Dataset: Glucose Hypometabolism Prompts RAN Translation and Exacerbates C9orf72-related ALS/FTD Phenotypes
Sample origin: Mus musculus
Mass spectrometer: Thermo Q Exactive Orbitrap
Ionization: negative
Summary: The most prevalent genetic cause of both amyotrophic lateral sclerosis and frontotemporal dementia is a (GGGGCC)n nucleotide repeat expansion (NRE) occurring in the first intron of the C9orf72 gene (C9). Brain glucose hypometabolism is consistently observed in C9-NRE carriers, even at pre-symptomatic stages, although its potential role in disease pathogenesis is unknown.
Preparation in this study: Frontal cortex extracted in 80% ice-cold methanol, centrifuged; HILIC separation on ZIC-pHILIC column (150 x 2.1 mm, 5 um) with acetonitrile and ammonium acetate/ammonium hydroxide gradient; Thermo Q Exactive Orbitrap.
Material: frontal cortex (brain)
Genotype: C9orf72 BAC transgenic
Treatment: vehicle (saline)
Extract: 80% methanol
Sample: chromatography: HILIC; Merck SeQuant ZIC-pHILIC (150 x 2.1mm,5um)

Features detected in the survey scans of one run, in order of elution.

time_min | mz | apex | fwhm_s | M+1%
11.33 | 171.066 | 8.1e4 | 9 | -
11.33 | 542.073 | 7.1e4 | 7 | -
11.33 | 128.072 | 3.4e4 | 21 | -
11.33 | 87.766 | 2.8e4 | 9 | -
11.35 | 202.072 | 2.2e5 | 11 | -
11.35 | 393.048 | 1.8e5 | 21 | -
11.35 | 634.152 | 1.6e5 | 9 | -
11.35 | 366.040 | 1.3e5 | 21 | -
11.35 | 663.131 | 1.1e5 | 8 | -
11.35 | 346.035 | 6.1e4 | 7 | -
11.35 | 254.006 | 3.0e4 | 12 | -
11.37 | 123.902 | 2.8e5 | 54 | -
11.37 | 175.001 | 1.2e5 | 19 | -
11.37 | 100.040 | 5.1e4 | 25 | -
11.37 | 131.046 | 5.1e4 | 8 | -
11.37 | 128.074 | 4.2e4 | 15 | -
11.37 | 273.001 | 2.9e4 | 5 | -
11.37 | 87.045 | 1.9e4 | 5 | -
11.39 | 487.099 | 2.3e5 | 9 | 12
11.39 | 98.025 | 2.1e5 | 54 | -
11.39 | 330.979 | 1.5e5 | 20 | -
11.39 | 157.050 | 8.8e4 | 39 | -
11.39 | 127.040 | 5.3e4 | 37 | -
11.39 | 514.997 | 4.4e4 | 15 | -
11.41 | 330.044 | 2.5e5 | 7 | -
11.41 | 142.998 | 2.0e5 | 14 | -
11.41 | 129.056 | 1.9e5 | 373 | -
11.41 | 147.020 | 6.1e4 | 73 | -
11.41 | 154.014 | 5.2e4 | 14 | -
11.41 | 187.097 | 4.8e4 | 13 | -
11.43 | 301.065 | 2.7e5 | 10 | -
11.43 | 391.032 | 1.1e5 | 13 | -
11.43 | 383.051 | 1.0e5 | 13 | -
11.43 | 144.030 | 8.1e4 | 40 | -
11.43 | 173.045 | 7.1e4 | 15 | -
11.43 | 174.998 | 6.6e4 | 10 | -
11.43 | 355.979 | 5.8e4 | 11 | -
11.43 | 392.051 | 5.8e4 | 11 | -
11.43 | 131.071 | 5.0e4 | 5 | -
11.43 | 478.131 | 3.4e4 | 7 | -
